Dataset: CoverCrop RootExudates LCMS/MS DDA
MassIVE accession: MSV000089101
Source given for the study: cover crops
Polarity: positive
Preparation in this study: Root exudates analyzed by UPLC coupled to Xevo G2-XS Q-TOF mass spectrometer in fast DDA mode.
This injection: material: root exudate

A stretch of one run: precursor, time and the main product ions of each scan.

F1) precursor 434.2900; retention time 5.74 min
strong (>30%): 207.0661 229.0475
medium (5-30%): 149.0224 171.0104
weak (<5%): 100.1134 114.0877 114.0958 149.0292 209.1674 230.0557

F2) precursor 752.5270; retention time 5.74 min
strong (>30%): 743.5326 752.5267
medium (5-30%): 58.0661 287.1769 565.2253 632.4727 694.4754 707.4277 734.3936 744.5338

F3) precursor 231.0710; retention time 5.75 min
strong (>30%): 186.0676 200.0845 201.0913
medium (5-30%): 155.0874 171.0442 183.0794 185.0606 187.0733 198.0705 213.0921

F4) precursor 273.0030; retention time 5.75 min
strong (>30%): 144.0450
medium (5-30%): 111.9861 116.0514 145.0512
weak (<5%): 89.0390 111.0892 116.0590 127.0963 145.0448 256.2064

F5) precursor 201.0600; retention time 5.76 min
strong (>30%): 171.0444 186.0688
medium (5-30%): 117.0727 129.0687 131.0833 145.0995 153.0757 155.0837 185.0609 187.0705

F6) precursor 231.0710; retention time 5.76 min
strong (>30%): 186.0682 200.0840 201.0918
medium (5-30%): 155.0908 171.0440 183.0816 185.0608 187.0730 199.0783 213.0914

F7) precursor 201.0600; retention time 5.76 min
strong (>30%): 186.0676
medium (5-30%): 129.0712 131.0901 143.0850 155.0885 157.1028 171.0446 186.0363 186.0777 187.0744

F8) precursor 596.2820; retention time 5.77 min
strong (>30%): 173.1060 240.1234 378.3284 466.3749 473.7918 549.3423 567.2841 567.2996 567.7979 579.4573

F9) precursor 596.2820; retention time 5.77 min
strong (>30%): 120.0961 144.0828 181.0648 268.2106 466.3618 496.9076 508.4180 557.3035 567.2948 579.4454

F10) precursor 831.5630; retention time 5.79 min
strong (>30%): 831.5648
weak (<5%): 259.2118 383.1079 388.3639 437.1371 512.4436 615.0199 708.9788 716.7106 788.4048

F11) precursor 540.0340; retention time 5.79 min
strong (>30%): 114.0910 210.1525 228.1656 245.1879 341.2381
medium (5-30%): 268.2066 276.7272 324.2570 333.2676 471.3616

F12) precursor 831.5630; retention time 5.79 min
strong (>30%): 831.5661
weak (<5%): 275.0531 488.3536 562.9221 591.3754 773.0538 790.7788 796.4151 810.5787 814.1694

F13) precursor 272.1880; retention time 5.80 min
strong (>30%): 100.0758
medium (5-30%): 146.0229 146.0588 160.0922 160.1037 161.1020 175.1503 185.1363 214.1306 243.1227

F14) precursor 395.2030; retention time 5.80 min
strong (>30%): 114.0916 196.1062 351.2464 377.2196 378.2044 378.2417
medium (5-30%): 149.0248 280.2070 352.2469 355.2044

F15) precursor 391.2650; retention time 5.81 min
strong (>30%): 114.0931 351.1509 351.1698
medium (5-30%): 112.1149 119.0891 171.1269 178.1083 200.1394 219.1301 220.1844

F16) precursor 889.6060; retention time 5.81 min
strong (>30%): 889.6023
weak (<5%): 409.1647 409.2680 461.2274 608.7582 736.6611 854.2247 868.1204 871.9803 872.4152

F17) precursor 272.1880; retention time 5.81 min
strong (>30%): 100.0764
medium (5-30%): 128.0608 133.1051 145.1046 146.0596 160.0960 166.0791 184.0744 189.0574 231.1236

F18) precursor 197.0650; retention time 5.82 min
strong (>30%): 141.0734 154.0764 182.0707
medium (5-30%): 152.0635 153.0672 153.0757 167.0865 169.1037 169.1110 182.0811

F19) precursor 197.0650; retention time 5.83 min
strong (>30%): 141.0719 153.0719 153.0786 154.0738 154.0826 167.0948 169.1023 181.0634 182.0720 182.0841

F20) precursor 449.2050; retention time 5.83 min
strong (>30%): 100.1172 114.0886 114.0955 165.1049 208.1279 213.1997 268.7244 308.1900 337.1830 439.3607

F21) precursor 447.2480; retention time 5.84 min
strong (>30%): 447.2538
medium (5-30%): 128.1076 137.0793 193.1586 229.8754 251.0901 433.2039
weak (<5%): 157.0503 209.1696 268.2309

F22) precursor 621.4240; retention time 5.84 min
strong (>30%): 335.1902 465.3335 493.3582 549.4027 549.4246 549.9067 612.4369 612.9073 612.9438 621.4156

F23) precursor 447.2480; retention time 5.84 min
strong (>30%): 114.0927
medium (5-30%): 117.1502 124.1244 178.0698 265.2247 293.1148 323.2297 347.2819 407.2156 430.2911

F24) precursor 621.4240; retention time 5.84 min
strong (>30%): 210.1514 342.2711 416.3151 492.3765 519.8133 549.4028 549.9032 550.4083 579.4360 612.4537

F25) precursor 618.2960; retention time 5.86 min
strong (>30%): 492.3913 600.2982 618.2943
medium (5-30%): 331.7556 358.2585 459.2821 520.0201 553.3900 592.9523 600.9105

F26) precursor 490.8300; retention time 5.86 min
strong (>30%): 114.0919
medium (5-30%): 155.1342 164.1552 165.0909 209.1709 227.1820 231.1753 323.2339 378.3055 380.6863

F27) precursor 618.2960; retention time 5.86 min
strong (>30%): 609.9472 618.3032
medium (5-30%): 184.1779 393.2109 410.7310 502.2583 520.1871 576.3967 609.9241 610.4435

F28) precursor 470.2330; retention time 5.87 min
strong (>30%): 112.1136 114.0936 147.0842 341.2086 361.2675 410.7024 442.2540 452.3191 453.2845 454.1877

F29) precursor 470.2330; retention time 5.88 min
strong (>30%): 114.0907 149.1395 167.1344 178.1658 452.8269 470.2336
medium (5-30%): 145.1119 256.1005 269.2357 313.1817

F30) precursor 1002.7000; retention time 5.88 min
strong (>30%): 1002.6863
weak (<5%): 697.1415 759.3766 782.3327 787.1846 896.8445 897.1865 911.9988 988.3459 993.1927

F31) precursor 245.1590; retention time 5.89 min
strong (>30%): 105.0710 129.0684 157.1019 216.0942 230.1018 231.1076
medium (5-30%): 133.1113 159.1160 171.1216 199.1541

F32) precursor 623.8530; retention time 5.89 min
strong (>30%): 144.0783 166.0959 431.6987
medium (5-30%): 133.0897 166.0889 177.1155 188.1048 210.1141 232.1376 623.8580

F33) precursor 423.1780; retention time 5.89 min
strong (>30%): 165.1186 213.1095 219.1040 254.0660 277.1933 279.1357 283.2007 293.1956 307.2318 383.1548

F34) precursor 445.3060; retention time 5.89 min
strong (>30%): 114.0946 428.3521
medium (5-30%): 115.0967 196.1667 213.2032 279.2225 326.2882 333.7711 427.3497 445.3123

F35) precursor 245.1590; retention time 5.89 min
strong (>30%): 230.0978 230.1094 231.1104
medium (5-30%): 105.0721 143.0927 157.1034 159.1143 171.1191 172.1268 216.0847

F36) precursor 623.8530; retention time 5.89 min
strong (>30%): 89.0534 130.0475 133.0868 144.0718 144.0796 166.0882 177.1142 309.1970 391.2560 600.9016

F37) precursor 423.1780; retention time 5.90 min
strong (>30%): 112.1163 114.0919 115.1001 139.0440 180.0689 197.1416 237.1375 248.7242 296.2399 317.1916

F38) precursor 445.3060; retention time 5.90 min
strong (>30%): 114.0935 114.0997 213.2038 228.1650 428.3518
medium (5-30%): 196.1677 210.1516 211.1107 326.2800 326.2971

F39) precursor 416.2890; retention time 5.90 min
strong (>30%): 112.1119 142.1213 229.1596 257.1931 316.2290 316.2447 398.3067
medium (5-30%): 114.0913 298.2302 299.2050

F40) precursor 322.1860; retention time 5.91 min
strong (>30%): 307.1929
medium (5-30%): 239.1309 308.1960
weak (<5%): 149.0231 149.0317 240.1377 251.1311 252.1329 252.1454 253.1442

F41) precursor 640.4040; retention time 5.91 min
strong (>30%): 640.4067
medium (5-30%): 323.1923 343.1899 355.2336 371.1724 377.2902 447.1712 612.2059
weak (<5%): 617.9212 631.8999

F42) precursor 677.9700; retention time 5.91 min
strong (>30%): 370.1157 389.1829 446.3141 471.3574 549.9332 605.4557 605.9384 668.9918 669.4683 670.5109

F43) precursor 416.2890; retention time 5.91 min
strong (>30%): 112.1178 114.0943 243.1619 257.1896
medium (5-30%): 142.1208 142.1293 173.0963 299.1997 316.2402 380.2156

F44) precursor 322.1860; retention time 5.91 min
strong (>30%): 307.1932
medium (5-30%): 239.1312 252.1402 308.1978
weak (<5%): 240.1319 240.1431 251.1303 253.1451 266.1544 276.1770

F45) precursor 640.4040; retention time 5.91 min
strong (>30%): 233.1959 329.1230 354.2719 437.1703 550.1454 602.2098 622.3610 623.4943 631.4388 632.2901

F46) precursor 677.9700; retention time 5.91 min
strong (>30%): 677.9794
medium (5-30%): 435.8272 548.9232 549.3988 605.4474 605.9442 613.4297 614.4607 669.4723 669.9818

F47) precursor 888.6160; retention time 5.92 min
strong (>30%): 888.6154
weak (<5%): 280.1559 552.1105 698.4512 706.3273 788.6100 844.2551 863.3927 864.5432 871.5115

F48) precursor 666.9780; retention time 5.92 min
strong (>30%): 210.1507 453.8225 538.4173 546.3221 594.4663 627.9287 632.3959 650.4937 657.9956 658.4910

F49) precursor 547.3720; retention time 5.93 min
strong (>30%): 210.1468 210.1615 275.2096 277.2454 359.7831 379.2279 547.3738
medium (5-30%): 114.0954 177.1385 359.2051

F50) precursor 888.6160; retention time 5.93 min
strong (>30%): 888.6132
weak (<5%): 233.1653 530.2558 585.2035 736.3632 778.9555 806.5058 821.7267 880.3988 884.4620

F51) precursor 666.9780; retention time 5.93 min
strong (>30%): 114.0901 182.0621 481.3758 567.4108 594.4483 603.4852 649.1509 657.9857 658.4872 658.9942

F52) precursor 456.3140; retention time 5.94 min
strong (>30%): 438.3368
medium (5-30%): 114.0931 420.3263 421.3505 438.3580 439.3369 439.3555 456.3153
weak (<5%): 112.1122 235.1130

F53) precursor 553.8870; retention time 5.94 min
strong (>30%): 114.0906 152.1174 210.1523 228.1672 324.7594 325.2559 341.2500 381.8091 453.3475 481.8693

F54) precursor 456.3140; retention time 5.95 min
strong (>30%): 438.3384
medium (5-30%): 114.0967 213.1207 299.1664 300.1905 396.2827 420.3255 439.2528 439.3317 439.3522

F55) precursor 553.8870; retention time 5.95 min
strong (>30%): 114.0922 341.2436 454.3399 481.8743 536.3677
medium (5-30%): 228.1604 310.2674 340.7603 381.2929 395.7774

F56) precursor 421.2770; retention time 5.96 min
strong (>30%): 114.0893 114.0997 149.0202 207.0665 239.1461 259.2131 333.1740 403.2908 403.3024 403.3439

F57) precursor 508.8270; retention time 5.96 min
strong (>30%): 114.0916 210.1454 380.2715 436.3139 436.8178
medium (5-30%): 162.1243 323.2246 370.2861 444.8367 466.2920

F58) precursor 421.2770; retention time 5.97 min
strong (>30%): 114.0927 149.0224 149.0313 152.0813 196.1791 207.0661 226.1624 322.2156 341.1342 403.3499

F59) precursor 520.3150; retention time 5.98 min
strong (>30%): 114.0891 114.0949 157.0935 164.1434 199.1530 376.7880 463.2372 477.2744 486.2736 492.4026

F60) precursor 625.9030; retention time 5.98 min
strong (>30%): 184.0747 209.0766 282.2136 464.1166 465.5473 528.3946 541.3870 565.3540 582.3227 585.4703

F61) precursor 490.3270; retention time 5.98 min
strong (>30%): 114.0934 210.1496 263.2343 277.0704 324.7509 455.3832 472.3070 490.3303
medium (5-30%): 166.1234 189.1019

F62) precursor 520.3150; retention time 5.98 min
strong (>30%): 114.0843 115.1036 172.1588 210.1495 213.2071 420.3279 422.2997 456.3246 486.2666 488.7130

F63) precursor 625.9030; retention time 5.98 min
strong (>30%): 79.0582 184.0792 377.2924 456.2134 521.9998 576.4369 583.4060 591.1459 607.3945 616.9513

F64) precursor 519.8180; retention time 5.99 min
strong (>30%): 89.0649 114.0928 171.1112 172.0601 220.1954 333.2530 335.2118 341.2510 396.9391 487.2633

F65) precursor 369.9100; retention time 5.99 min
strong (>30%): 114.0937
medium (5-30%): 91.0574 101.0752 113.0622 128.0726 196.1737 213.1923 213.2039 228.1607 330.1684

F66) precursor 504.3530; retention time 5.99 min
strong (>30%): 114.0923 423.1962 423.2119
medium (5-30%): 161.0978 209.1680 210.1549 228.1603 381.2969 389.8091 458.2135

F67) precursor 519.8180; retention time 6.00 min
strong (>30%): 100.1122 100.1185 114.0887 299.2413 328.2418 378.1229 381.3129 447.3557 456.3938 486.2803

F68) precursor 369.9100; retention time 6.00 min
strong (>30%): 114.0930
medium (5-30%): 69.0700 155.1318 188.1345 196.1786 213.2018 220.1867 323.2282 340.2657 356.1537

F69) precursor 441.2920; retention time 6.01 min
strong (>30%): 114.0919 209.1717 210.1517 212.1723 323.2399
medium (5-30%): 148.1206 196.1690 266.2098 322.2534 435.3412

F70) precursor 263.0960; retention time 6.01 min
strong (>30%): 135.0820 136.0833 147.0760 164.0841 165.0235 203.0721 203.1588 218.1876 234.1380 246.1933

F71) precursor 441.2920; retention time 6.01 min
strong (>30%): 114.0909 210.1484 266.2143 322.2482
medium (5-30%): 114.0995 196.1720 213.1989 220.1909 265.2319 268.2094

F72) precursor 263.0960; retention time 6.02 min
strong (>30%): 133.1077 158.1104 205.1149 248.1462
medium (5-30%): 91.0554 93.0749 130.0467 161.0709 194.0679 220.1223

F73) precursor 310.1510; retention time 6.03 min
strong (>30%): 278.1543
medium (5-30%): 194.0956 236.1430 237.1513 279.1544 293.1788
weak (<5%): 182.0974 238.1689 263.1400 279.1681

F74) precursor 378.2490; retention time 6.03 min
strong (>30%): 296.2038 337.1812
medium (5-30%): 114.0960 142.1261 149.0222 175.1560 296.2209 297.2133 338.1788 339.1718

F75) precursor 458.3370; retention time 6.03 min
strong (>30%): 440.3535
medium (5-30%): 114.0926 370.3187 441.3632 441.3813
weak (<5%): 145.0861 166.1246 196.1718 266.1771 335.1028

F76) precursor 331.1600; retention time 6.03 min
strong (>30%): 211.1133
medium (5-30%): 157.0981 162.0918 225.1246 227.1048 227.1244 247.1343 253.1245 253.1608 291.1613

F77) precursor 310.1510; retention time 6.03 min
strong (>30%): 278.1551
medium (5-30%): 194.1011 279.1584
weak (<5%): 222.1255 236.1091 236.1467 237.1520 238.1610 277.1506 293.1752

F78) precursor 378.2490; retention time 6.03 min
strong (>30%): 296.2028 337.1756
medium (5-30%): 114.0915 114.0978 210.1577 213.1914 322.1543 337.1478 337.1893 338.1816

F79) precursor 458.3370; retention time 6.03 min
strong (>30%): 440.3565
medium (5-30%): 109.1062 114.0909 178.1031 267.1952 355.1781 357.1215 358.1685 441.3499 444.2706

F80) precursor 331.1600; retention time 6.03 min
strong (>30%): 211.1118 217.0893 227.1077
medium (5-30%): 110.0610 157.1063 195.1199 197.1031 241.1242 253.1255 291.1595

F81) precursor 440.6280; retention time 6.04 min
strong (>30%): 114.0911 196.1710
medium (5-30%): 210.1478 210.1597 218.1688 318.2224 322.2487 323.2093 323.2411 333.2763

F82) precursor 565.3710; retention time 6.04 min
strong (>30%): 114.0934 436.3172 436.8065 492.8624 493.3528
medium (5-30%): 210.1500 323.2440 408.7804 436.3351 501.3803

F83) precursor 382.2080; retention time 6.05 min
strong (>30%): 112.1131
medium (5-30%): 114.0951 149.0320 164.8817 196.1792 211.1190 227.2264 237.1269 253.1246 300.0980

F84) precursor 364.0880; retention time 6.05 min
strong (>30%): 282.1344 282.1487
medium (5-30%): 114.0953 141.0447 161.1016 234.1509 279.1170 283.1472 283.1604 305.1578

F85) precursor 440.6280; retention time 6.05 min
strong (>30%): 114.0924 196.1725 210.1534
medium (5-30%): 209.1654 228.1598 266.2124 268.2206 275.2203 378.1654 404.3093

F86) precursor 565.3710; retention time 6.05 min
strong (>30%): 436.3019 436.3203 492.8596 493.3560
medium (5-30%): 114.0873 114.0978 210.1636 444.8317 507.2675 556.3931

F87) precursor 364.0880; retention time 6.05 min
strong (>30%): 282.1397
medium (5-30%): 148.1219 163.0748 185.1044 196.1701 217.0932 241.1353 250.1963 283.1447 323.1481

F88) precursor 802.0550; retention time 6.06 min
strong (>30%): 802.0560
weak (<5%): 365.1347 594.2627 613.5852 629.9703 638.7130 653.6805 674.1739 715.5093 731.8749

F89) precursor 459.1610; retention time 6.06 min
strong (>30%): 114.0907 303.2527 313.1454 357.1150 442.3733
medium (5-30%): 198.1526 283.1540 337.1681 351.7458 441.3542

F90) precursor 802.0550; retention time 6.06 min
strong (>30%): 802.0597
weak (<5%): 87.0523 562.2616 701.5030 723.5205 723.6508 756.9597 764.5571 794.0187 794.7942

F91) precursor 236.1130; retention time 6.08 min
strong (>30%): 221.1216
medium (5-30%): 93.0768 129.0687 144.0934 207.1037 220.1102 221.0931 222.1169 222.1304 236.1136

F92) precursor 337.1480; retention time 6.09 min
strong (>30%): 147.1188 181.0686 182.1108 221.1082 237.2047 255.2162 278.1983 294.2034 319.1620 322.1511

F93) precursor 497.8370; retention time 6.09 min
strong (>30%): 114.0918 166.1234 210.1497 228.1623 266.2162
medium (5-30%): 209.1638 267.2205 268.2123 322.2477 341.2389

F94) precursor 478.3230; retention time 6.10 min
strong (>30%): 98.1017 100.1146 114.0908 114.0956 186.1168 210.1485 223.1489 340.2564 439.3898 478.3228

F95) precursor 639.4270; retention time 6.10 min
strong (>30%): 114.0891 325.1654 421.6890 438.2797 453.8363 485.3473 488.7700 574.4699 574.8914 599.5687

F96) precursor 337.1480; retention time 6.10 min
strong (>30%): 67.0637 122.0996 177.0860 214.1292 322.1599
medium (5-30%): 100.1183 182.1555 255.1368 322.1435 326.2873

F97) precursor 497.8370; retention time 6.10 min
strong (>30%): 114.0880 210.1524 228.1605 268.2145 275.2025
medium (5-30%): 196.1678 196.1765 266.2134 333.2813 397.3162

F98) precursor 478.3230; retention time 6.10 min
strong (>30%): 114.0936 478.3228
medium (5-30%): 147.0723 182.1601 196.1652 214.1511 409.1355 422.3149 435.2080 461.2700

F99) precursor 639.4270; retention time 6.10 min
strong (>30%): 114.0993 368.1213 384.1637 390.1535 396.7482 503.7158 544.3431 567.2824 617.4835 630.4580

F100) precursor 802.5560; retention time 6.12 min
strong (>30%): 802.5584
weak (<5%): 351.6628 571.9061 631.6674 651.4752 756.5626 775.0018 785.3899 785.4326 791.4086
